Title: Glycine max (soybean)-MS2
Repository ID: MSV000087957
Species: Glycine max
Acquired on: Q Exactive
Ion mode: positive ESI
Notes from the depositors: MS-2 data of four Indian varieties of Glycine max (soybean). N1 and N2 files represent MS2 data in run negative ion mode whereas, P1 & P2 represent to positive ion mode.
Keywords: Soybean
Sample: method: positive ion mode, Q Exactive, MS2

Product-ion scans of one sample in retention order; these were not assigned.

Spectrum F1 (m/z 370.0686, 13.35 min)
268.2632	100
81.0705	25
109.1014	23
95.0860	22
93.0702	20
107.0860	19
67.0549	19
282.1029	17
69.0705	17
125.0963	16
121.1013	15
119.0854	15
195.0628	14
97.1018	14
196.0662	13
147.1174	12
79.0548	12
133.1012	12
135.1170	11
285.0098	11
83.0858	11
220.1780	11
105.0700	11
91.0577	11
71.0860	10
149.1325	10
219.1737	10
159.1167	9
97.0649	9
114.0916	9
281.1005	8
161.1320	7
145.1012	7
131.0858	7
353.1716	7
123.1168	6

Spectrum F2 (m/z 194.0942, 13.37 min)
81.0704	100
93.0703	68
81.0340	67
135.1168	66
133.1012	53
67.0549	49
95.0859	44
149.1325	36
95.0495	33
159.1166	32
79.0548	32
107.0858	31
91.0547	28
177.1273	28
131.0855	21
167.0703	20
121.0649	16
83.0860	16
121.1014	16
105.0702	14
83.0497	14
69.0705	14
97.0652	13
117.0699	13
119.0856	12
147.1168	11
135.0441	10
107.0494	9
146.0963	9
135.0806	8
175.1118	8
109.1015	8
111.0806	8
157.1008	8
71.0497	7
109.0651	7

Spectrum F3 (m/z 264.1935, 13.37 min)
262.2375	100
214.2165	59
215.2200	18
122.0813	16
74.0607	14
58.0659	7
121.1014	7
95.0859	7
81.0704	7
88.0761	7
107.0858	6
56.0502	6
93.0703	6
109.1015	5
118.0864	5
262.1436	4
135.1167	4
67.0549	4
57.0705	3
79.0549	3
71.0861	3
147.1167	3
69.0705	3
244.2274	3
86.0606	3
85.1018	3
133.1015	3
105.0701	3
83.0863	3
119.0858	2
216.2224	2
109.0651	2
123.1167	2
149.1322	2
243.0902	2
145.1013	2

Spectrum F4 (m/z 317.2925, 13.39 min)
271.2053	100
253.1948	60
215.1430	45
123.1170	40
299.2003	28
211.1481	24
243.2106	24
272.2086	22
149.0961	20
175.1117	17
197.1324	17
109.1014	16
254.1982	14
147.1169	11
255.2107	9
233.1167	9
261.1479	9
163.1115	9
159.1170	9
189.1274	8
107.0858	8
300.2038	8
273.2198	8
121.1013	8
149.0598	8
171.1165	7
131.0854	7
145.1011	7
155.0855	7
95.0858	7
199.1485	7
216.1466	6
213.1634	6
133.1013	6
125.0961	6
81.0704	6

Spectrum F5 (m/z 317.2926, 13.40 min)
271.2053	100
253.1948	64
215.1429	48
123.1169	46
299.2002	32
211.1480	25
243.2104	23
272.2086	23
149.0960	20
109.1014	17
175.1116	16
197.1324	16
163.1118	13
254.1981	12
233.1171	11
147.1169	11
255.2107	10
261.1480	9
159.1167	8
149.0597	8
95.0859	8
189.1274	8
199.1482	8
107.0858	7
273.2200	7
216.1464	7
213.1634	7
133.1011	7
131.0855	7
155.0853	7
121.1012	7
81.0704	7
300.2033	6
145.1010	6
212.1514	6
171.1165	6

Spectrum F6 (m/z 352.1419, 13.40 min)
259.2053	100
147.1168	67
133.1012	52
161.1324	50
135.1168	46
119.0856	45
93.0703	44
107.0858	39
121.1013	39
81.0704	35
149.1325	34
105.0698	31
95.0859	30
241.1947	30
159.1167	28
175.1480	25
145.1010	25
67.0548	24
260.2087	24
79.0548	23
171.1167	19
109.1015	18
185.1323	17
75.0267	17
131.0854	16
173.1324	16
91.0539	15
292.2264	15
69.0706	14
199.1480	13
157.1013	12
73.0475	11
163.1480	11
350.2005	11
59.0319	10
231.2106	10

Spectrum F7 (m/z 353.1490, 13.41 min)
259.2054	100
147.1167	65
133.1012	62
161.1325	58
135.1169	49
119.0855	47
95.0860	45
93.0703	44
121.1014	44
107.0859	41
260.2085	40
81.0704	38
105.0699	35
149.1325	32
175.1479	30
67.0549	30
159.1168	29
351.2135	28
145.1013	27
241.1951	26
75.0267	23
79.0548	23
171.1167	23
131.0857	22
73.0474	22
292.2275	21
91.0535	20
185.1323	20
173.1323	19
69.0706	19
109.1013	18
157.1012	16
83.0860	14
59.0319	14
162.1355	13
93.0371	13

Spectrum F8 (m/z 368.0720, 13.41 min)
366.2325	100
195.0627	62
281.0993	60
107.0858	49
306.2420	38
81.0704	37
133.1012	36
275.1999	33
93.0703	32
219.1740	32
119.0857	30
95.0859	30
79.0547	29
121.1013	26
149.0960	25
67.0549	25
105.0701	24
145.1013	24
109.1013	23
147.1169	22
69.0706	21
125.0961	20
97.0653	18
91.0546	18
307.2454	17
97.1015	16
135.1165	15
131.0853	15
83.0861	12
161.1324	12
257.1911	11
159.1170	11
149.1328	10
109.0650	10
57.0341	10
135.0802	10

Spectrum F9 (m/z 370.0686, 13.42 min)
268.2631	100
81.0704	30
107.0857	25
95.0858	23
93.0703	21
109.1015	21
67.0548	19
69.0705	19
97.1015	19
147.1171	18
91.0585	16
121.1014	16
125.0960	16
119.0858	14
133.1011	13
105.0702	13
97.0652	11
285.0102	11
276.2029	11
83.0860	10
135.1169	10
79.0547	10
149.1327	10
161.1325	9
145.1010	9
195.0632	9
282.1031	8
149.0962	8
220.1775	8
71.0861	8
189.1120	8
131.0856	8
292.2260	7
108.0892	7
55.0549	7
99.0807	7

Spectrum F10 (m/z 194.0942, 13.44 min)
81.0704	100
135.1168	70
81.0340	70
93.0703	68
133.1011	55
67.0549	50
95.0859	48
95.0495	37
149.1324	35
107.0859	34
79.0547	30
167.0703	30
159.1166	29
177.1273	29
91.0546	28
121.0649	20
131.0855	20
83.0860	18
83.0497	18
117.0700	18
105.0701	17
121.1013	17
97.0651	16
69.0705	15
119.0855	14
135.0441	13
147.1168	13
109.1015	12
146.0962	12
111.0806	10
135.0805	10
107.0492	9
174.1272	9
71.0497	8
177.0548	8
85.0652	8

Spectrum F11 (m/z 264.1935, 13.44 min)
262.2375	100
214.2164	58
215.2198	18
122.0813	16
74.0606	13
95.0860	13
121.1014	12
81.0704	11
135.1168	9
107.0859	8
93.0703	8
67.0549	7
58.0659	7
262.1436	6
109.1014	6
88.0761	6
118.0863	5
69.0706	5
57.0706	5
119.0855	5
56.0502	5
83.0861	5
79.0547	5
133.1010	4
147.1172	4
105.0700	3
71.0861	3
123.1171	3
85.1014	3
244.2268	3
97.1014	3
149.1324	3
161.1322	3
131.0854	3
81.0339	3
109.0650	3

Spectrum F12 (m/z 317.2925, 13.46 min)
271.2052	100
253.1948	63
215.1430	43
123.1169	43
299.2001	35
211.1478	27
272.2087	25
243.2106	23
149.0960	21
109.1014	20
197.1322	18
175.1116	16
254.1980	16
163.1115	13
273.2210	12
255.2104	12
121.1013	11
147.1169	11
233.1174	11
131.0857	10
107.0858	9
95.0859	9
155.0852	8
149.0595	8
199.1485	8
189.1275	8
133.1012	8
269.1892	8
159.1167	8
171.1171	8
300.2031	8
216.1464	7
261.1483	7
145.1012	7
81.0704	7
125.0959	7

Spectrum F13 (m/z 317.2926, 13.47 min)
271.2054	100
253.1948	68
215.1429	48
123.1170	47
299.2003	34
243.2105	25
211.1480	25
149.0961	24
272.2088	22
109.1015	20
175.1117	17
197.1324	17
254.1982	16
163.1117	13
147.1168	13
255.2103	13
273.2207	12
95.0860	11
107.0859	11
131.0854	11
121.1014	11
199.1481	10
159.1169	10
233.1173	10
171.1166	9
261.1484	9
149.0601	9
133.1013	9
81.0704	8
145.1012	8
173.1327	8
213.1634	8
300.2039	8
269.1897	8
315.1945	8
216.1467	8

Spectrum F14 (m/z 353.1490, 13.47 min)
259.2055	100
147.1168	78
133.1012	73
161.1327	62
81.0704	59
93.0703	56
119.0856	56
121.1013	54
95.0860	54
107.0860	51
351.2133	51
135.1170	47
75.0267	44
260.2089	41
149.1324	40
67.0549	36
79.0548	36
93.0371	36
159.1167	36
73.0474	36
105.0705	36
241.1949	34
145.1015	33
175.1481	32
292.2269	30
77.0424	26
109.1014	26
83.0860	24
59.0319	24
131.0858	23
171.1165	23
173.1322	22
91.0579	21
69.0705	21
97.1015	20
294.2426	19

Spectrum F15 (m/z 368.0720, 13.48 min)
366.2328	100
306.2425	52
107.0858	52
81.0704	46
281.0996	44
195.0628	42
95.0860	37
133.1012	37
275.2000	34
93.0703	33
105.0703	31
119.0856	31
121.1013	31
67.0549	30
69.0706	28
109.1015	28
147.1168	28
79.0548	23
159.1169	21
125.0960	20
145.1014	19
97.0652	19
149.0961	18
97.1016	17
91.0547	17
219.1742	17
135.1169	17
131.0856	17
307.2459	15
83.0861	14
161.1327	14
149.1326	12
163.1119	11
117.0700	10
57.0343	10
257.1897	10

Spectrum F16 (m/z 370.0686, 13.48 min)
268.2633	100
95.0861	36
107.0858	36
81.0705	35
93.0703	31
67.0549	30
69.0706	29
121.1013	27
133.1013	24
147.1168	24
125.0964	22
109.1014	22
119.0859	21
83.0862	20
91.0576	19
97.1016	18
285.0103	18
149.1327	17
95.0497	17
145.1012	16
135.1170	16
79.0544	15
131.0855	13
97.0651	13
105.0702	12
161.1322	11
159.1169	11
135.0803	10
71.0860	10
123.1167	10
73.0473	10
329.2088	10
71.0497	9
189.1122	9
157.1008	9
111.0807	9

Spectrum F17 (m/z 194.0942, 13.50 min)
154.1120	100
81.0704	93
135.1168	64
93.0703	59
95.0860	47
67.0549	45
133.1012	44
81.0340	42
149.1325	34
159.1167	31
107.0859	30
126.0809	29
95.0496	27
177.1275	26
167.0703	24
79.0548	23
91.0547	21
131.0855	18
174.1278	17
97.0653	15
121.0650	15
121.1014	14
83.0860	14
134.0963	13
105.0703	12
69.0705	12
83.0497	12
117.0702	11
135.0442	11
119.0856	11
109.1015	10
147.1168	10
111.0807	10
71.0497	8
135.0801	8
175.1479	8

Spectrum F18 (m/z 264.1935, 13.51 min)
262.2375	100
214.2164	55
95.0859	34
121.1013	33
81.0705	29
107.0860	24
93.0703	24
109.1016	21
135.1169	20
67.0548	19
122.0813	19
69.0706	16
215.2198	16
79.0549	15
262.1426	14
119.0854	13
133.1012	13
74.0608	12
149.1327	11
105.0701	10
83.0862	10
123.1168	10
147.1169	9
81.0340	9
109.0649	8
91.0543	8
131.0853	8
145.1015	8
57.0707	7
123.0802	7
107.0494	6
97.1015	6
143.0857	6
85.0652	6
135.0806	6
58.0657	6

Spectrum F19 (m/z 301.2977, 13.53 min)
109.1014	100
237.0970	99
171.0139	97
255.2106	96
133.1013	74
95.0860	69
123.1170	64
173.1325	62
147.1167	55
121.1013	53
107.0858	53
159.0804	50
81.0705	48
119.0857	40
131.0855	39
199.1484	38
159.1167	37
135.1170	35
243.1706	35
221.1024	34
69.0703	33
161.1329	32
256.2128	32
93.0704	30
254.1994	28
105.0701	27
83.0862	27
253.1948	26
299.2002	26
145.1012	25
171.1172	25
62.0608	24
193.1225	24
67.0549	23
149.1326	23
109.0651	21

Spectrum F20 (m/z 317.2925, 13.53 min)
271.2052	100
253.1949	63
123.1169	41
215.1429	40
299.2004	33
243.2106	29
109.1014	28
149.0961	27
211.1479	23
272.2086	22
95.0858	20
273.2205	19
197.1323	18
255.2102	17
121.1013	17
175.1116	16
147.1167	16
131.0856	16
163.1119	15
133.1011	14
107.0857	14
159.1166	14
254.1981	13
171.1171	13
145.1008	12
81.0704	12
173.1326	11
161.1326	10
199.1484	10
187.1479	10
213.1634	10
297.2567	9
189.1273	9
69.0706	9
269.1893	9
203.1795	9

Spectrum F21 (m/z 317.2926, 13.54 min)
271.2053	100
253.1949	68
123.1169	44
215.1429	44
299.2003	42
243.2103	36
109.1015	33
149.0961	28
211.1483	27
197.1324	22
272.2089	22
273.2207	21
95.0859	20
121.1014	19
147.1168	19
107.0858	19
131.0855	19
255.2103	19
163.1116	17
175.1118	17
133.1012	17
187.1478	15
171.1168	15
159.1167	15
173.1324	14
254.1987	14
297.2572	14
81.0704	13
145.1010	13
203.1797	13
244.2142	13
119.0857	12
199.1481	12
213.1638	11
161.1325	11
315.2670	10

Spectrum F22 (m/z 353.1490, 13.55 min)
259.2054	100
147.1169	90
133.1012	80
81.0705	77
107.0859	74
121.1014	73
93.0703	72
292.2267	71
135.1169	70
351.2142	68
161.1325	66
95.0859	65
75.0267	64
119.0855	63
67.0549	51
73.0474	50
93.0372	50
149.1327	45
109.1015	44
91.0577	43
79.0548	42
260.2094	41
77.0423	40
105.0694	38
175.1482	37
145.1012	37
69.0706	36
159.1170	36
83.0861	31
241.1952	31
294.2428	30
59.0319	30
173.1326	27
131.0853	26
171.1165	26
185.1324	24

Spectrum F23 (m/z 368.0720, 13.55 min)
366.2328	100
107.0858	81
306.2423	69
95.0859	50
81.0704	48
121.1013	48
133.1012	47
69.0705	44
93.0703	42
147.1167	42
119.0858	39
105.0702	38
109.1014	37
67.0549	36
275.2001	34
149.1325	33
195.0628	33
125.0963	32
79.0548	32
281.0993	32
149.0961	31
159.1169	26
145.1011	26
97.1015	26
135.1168	25
161.1326	24
366.3238	24
307.2454	23
131.0856	23
97.0652	23
91.0547	22
83.0860	21
292.1989	19
219.1741	19
123.1170	16
177.1276	15

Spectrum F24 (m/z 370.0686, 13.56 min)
268.2633	100
107.0858	73
149.1325	54
121.1013	52
81.0704	40
95.0860	39
147.1170	30
93.0703	28
109.1015	26
67.0549	26
119.0857	24
161.1323	23
133.1011	22
91.0576	22
285.0087	21
135.1168	21
69.0705	20
125.0962	19
105.0700	17
97.1015	16
83.0860	16
159.1168	15
145.1013	14
79.0548	12
149.0956	12
163.1479	10
108.0890	10
131.0853	9
123.1168	9
111.0803	9
150.1355	8
95.0494	8
150.0992	8
97.0651	8
161.0958	8
71.0861	8

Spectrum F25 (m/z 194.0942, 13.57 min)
81.0704	100
135.1168	75
93.0703	67
95.0859	66
154.1119	54
81.0340	47
133.1012	44
67.0549	41
107.0858	41
149.1325	37
95.0496	30
175.1480	29
177.1273	26
159.1167	25
167.0703	24
121.1013	24
79.0548	24
109.1015	21
119.0857	20
139.1116	20
91.0546	20
83.0860	17
97.0651	17
69.0705	16
126.0808	16
83.0497	16
131.0855	15
177.1637	15
105.0701	14
147.1167	13
137.1324	13
135.0439	12
121.0649	12
174.1275	12
117.0700	11
111.0807	10

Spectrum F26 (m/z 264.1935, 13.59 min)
262.2378	100
95.0860	86
81.0704	68
107.0859	65
93.0703	64
121.1013	62
109.1015	55
135.1167	48
214.2166	47
67.0549	46
79.0548	38
69.0705	36
133.1012	34
262.1434	34
119.0854	32
105.0701	25
147.1169	24
225.0426	23
131.0855	22
149.1328	22
123.1168	22
215.2202	21
83.0861	19
97.1015	18
123.0801	18
145.1010	18
109.0649	17
81.0341	17
121.0281	17
91.0544	16
161.1323	16
85.0651	16
137.0958	15
95.0492	15
107.0493	15
149.0960	15

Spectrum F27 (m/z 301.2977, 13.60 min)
255.2104	100
109.1016	84
133.1013	65
95.0860	64
173.1326	62
171.0140	62
283.2410	60
123.1170	56
147.1168	55
237.0970	51
107.0859	48
81.0704	45
121.1012	43
135.1168	42
199.1484	36
159.1167	35
93.0703	33
131.0856	32
145.1011	31
161.1326	30
149.1324	29
119.0859	27
159.0810	26
213.1635	23
62.0607	23
185.1325	23
221.1026	23
69.0705	22
243.1717	22
189.1636	21
187.1485	21
256.2140	20
67.0549	20
83.0859	19
254.1978	19
105.0703	19

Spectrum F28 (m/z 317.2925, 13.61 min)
147.0804	100
148.0837	35
271.2053	34
253.1949	24
243.2104	24
109.1015	20
123.1170	16
297.2574	15
95.0860	14
203.1794	13
215.1430	13
299.2002	13
107.0859	13
187.1481	12
149.0963	10
298.2604	10
121.1013	10
211.1480	10
273.2209	10
315.2674	10
173.1326	10
244.2139	9
133.1012	9
270.2782	8
147.1166	8
187.1118	8
159.1168	8
135.1168	8
197.1321	8
81.0704	8
131.0857	8
161.1324	7
163.1113	7
255.2100	7
88.0762	7
201.1633	7

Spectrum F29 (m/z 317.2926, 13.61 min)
147.0804	100
148.0838	33
271.2054	24
253.1951	18
109.1015	15
243.2105	14
123.1170	11
297.2575	11
203.1795	9
215.1432	9
299.2002	9
273.2209	9
187.1480	8
95.0860	8
107.0858	8
121.1013	7
270.2788	7
298.2602	7
211.1483	7
315.2684	7
149.0962	7
133.1012	6
187.1118	6
163.1118	6
173.1326	6
255.2106	6
147.1167	6
159.1167	6
272.2087	6
244.2139	6
197.1326	5
269.1898	5
81.0704	5
88.0762	5
135.1168	5
145.1012	5

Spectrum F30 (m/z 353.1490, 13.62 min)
259.2054	100
95.0860	86
121.1013	86
147.1168	81
133.1013	78
81.0704	76
135.1168	76
107.0859	75
93.0704	73
292.2269	66
161.1325	66
119.0857	63
93.0372	48
67.0549	47
149.1326	47
109.1015	47
75.0267	46
91.0587	45
73.0474	43
105.0694	43
351.2137	38
159.1169	38
79.0548	37
69.0705	36
145.1013	36
260.2095	36
77.0423	35
241.1948	34
175.1480	32
83.0860	29
294.2431	29
131.0856	28
59.0319	25
171.1162	24
173.1321	22
185.1323	20

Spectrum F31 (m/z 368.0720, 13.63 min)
366.2325	100
107.0858	49
306.2423	35
81.0704	33
93.0704	31
95.0859	29
133.1012	27
109.1014	25
147.1168	25
149.1323	23
275.1999	23
121.1015	22
69.0705	21
105.0701	21
119.0855	21
67.0549	20
149.0962	18
161.1324	17
159.1168	16
145.1013	16
79.0549	16
281.0993	15
125.0961	15
135.1166	15
97.1019	14
195.0631	13
131.0855	13
91.0545	13
219.1746	11
97.0651	11
307.2469	11
366.3213	10
83.0861	10
173.1324	10
292.2000	8
107.0492	8

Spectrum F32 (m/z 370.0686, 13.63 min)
107.0859	100
268.2633	98
149.1325	91
121.1014	83
95.0860	70
81.0704	55
93.0704	52
109.1015	43
161.1324	38
285.0094	36
147.1167	36
91.0587	36
133.1013	34
135.1169	33
105.0702	32
119.0857	31
67.0550	30
69.0706	30
83.0861	25
159.1166	24
145.1014	23
97.1015	21
79.0548	21
125.0962	21
163.1482	17
131.0857	16
175.1485	16
187.1484	16
368.2460	15
123.1170	15
73.0475	14
97.0653	13
71.0862	13
149.0963	13
108.0890	12
150.1359	12

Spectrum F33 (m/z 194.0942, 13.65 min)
81.0704	100
135.1168	68
93.0703	63
95.0859	53
67.0549	52
133.1012	47
149.1324	38
107.0859	37
159.1167	29
79.0548	29
81.0341	28
177.1274	25
95.0496	25
154.1120	24
91.0546	23
121.1013	23
69.0705	22
175.1481	20
167.0703	20
83.0861	18
119.0856	17
97.0652	17
109.1014	16
131.0856	15
117.0700	13
105.0702	13
139.1117	13
83.0497	12
111.0807	11
121.0651	11
135.0442	10
147.1167	9
137.1324	9
151.1117	8
71.0497	8
135.0806	7

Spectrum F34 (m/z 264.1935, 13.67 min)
95.0859	100
81.0704	90
121.1014	68
109.1016	65
107.0858	63
93.0703	53
67.0549	47
135.1169	47
262.2375	44
262.1432	41
119.0857	37
214.2170	36
225.0425	35
79.0548	33
133.1013	32
123.1169	30
147.1168	28
83.0861	28
69.0705	25
105.0701	23
149.1326	23
121.0287	22
97.1016	21
85.0651	20
145.1009	20
91.0544	19
131.0856	19
161.1326	17
81.0338	16
123.0804	15
57.0704	15
109.0650	15
171.1168	13
135.0801	13
71.0860	13
173.1321	13

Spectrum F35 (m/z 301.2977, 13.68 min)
255.2106	100
109.1015	92
171.0141	89
133.1013	80
95.0860	74
237.0972	72
147.1169	63
107.0858	59
123.1171	56
121.1013	48
173.1327	47
159.1169	46
81.0705	46
135.1169	41
299.3051	40
283.2421	38
199.1484	35
135.0804	33
93.0703	33
221.1025	32
145.1011	30
62.0607	30
119.0858	29
253.1950	29
69.0705	29
131.0853	28
67.0550	25
105.0340	25
256.2146	24
83.0861	24
243.1709	24
254.1983	23
105.0701	23
149.1328	22
161.1326	21
197.1328	21

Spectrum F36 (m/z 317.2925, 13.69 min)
147.0804	100
148.0837	34
271.2053	31
253.1947	21
109.1014	15
243.2105	15
215.1428	13
123.1170	13
95.0860	10
299.2001	9
273.2207	9
149.0961	9
270.2788	8
187.1119	8
163.1116	8
297.2576	8
211.1483	8
121.1013	7
187.1481	7
88.0762	7
147.1168	7
133.1011	7
272.2087	7
107.0856	7
203.1795	7
255.2109	6
81.0704	6
173.1324	6
269.1898	6
159.1167	6
244.2137	6
270.1939	5
175.1118	5
197.1327	5
161.0961	5
135.1168	5

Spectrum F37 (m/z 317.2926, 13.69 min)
147.0804	100
148.0837	36
271.2053	33
253.1947	19
243.2105	16
123.1169	15
109.1014	14
215.1430	13
299.1999	10
273.2207	10
149.0961	9
147.1165	9
95.0860	9
270.2784	9
107.0857	8
297.2577	8
163.1116	8
272.2086	8
203.1792	8
88.0762	8
121.1013	7
187.1481	7
187.1118	7
197.1329	7
211.1477	7
81.0704	7
255.2107	7
173.1328	6
269.1897	6
133.1011	6
135.1168	6
199.1485	6
161.0957	6
315.2667	6
159.1169	5
244.2137	5

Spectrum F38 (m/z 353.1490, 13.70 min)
259.2057	100
147.1168	77
135.1169	65
121.1014	61
93.0704	61
133.1013	54
161.1325	53
107.0859	52
81.0705	51
119.0858	48
95.0860	41
149.1324	39
260.2090	38
105.0699	35
159.1171	31
67.0549	30
241.1954	29
175.1483	27
79.0548	26
145.1013	25
131.0858	24
73.0476	24
171.1171	23
75.0266	23
109.1015	21
185.1327	20
173.1328	17
91.0539	17
292.2263	17
59.0319	15
69.0706	15
163.1480	14
105.0339	14
83.0860	13
134.1045	13
148.1203	12

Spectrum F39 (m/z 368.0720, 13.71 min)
366.2329	100
107.0859	30
95.0859	25
306.2422	22
81.0705	22
121.1015	19
119.0857	19
133.1012	17
147.1167	17
93.0703	16
109.1015	15
67.0549	15
105.0702	14
275.2005	14
149.1324	14
69.0705	14
79.0548	13
135.1166	12
145.1011	12
91.0547	11
125.0962	11
149.0959	11
195.0621	11
159.1167	10
131.0856	10
161.1327	10
83.0861	9
281.1012	9
97.1016	9
97.0653	8
366.3248	8
307.2458	8
57.0342	7
308.2554	7
117.0700	6
60.0449	5

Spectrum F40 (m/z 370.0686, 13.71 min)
107.0858	100
121.1014	89
268.2632	83
95.0860	79
81.0704	74
93.0703	63
149.1326	59
109.1016	58
368.2476	54
147.1169	53
67.0549	48
91.0577	43
135.1171	40
119.0858	39
69.0706	38
285.0093	38
133.1011	37
79.0548	35
161.1324	34
83.0861	30
105.0701	29
125.0962	29
71.0861	28
97.1016	26
145.1012	26
159.1169	25
131.0857	25
123.1171	22
133.0609	20
99.0809	19
151.1118	18
97.0652	18
73.0474	17
71.0497	17
175.1483	16
57.0342	16
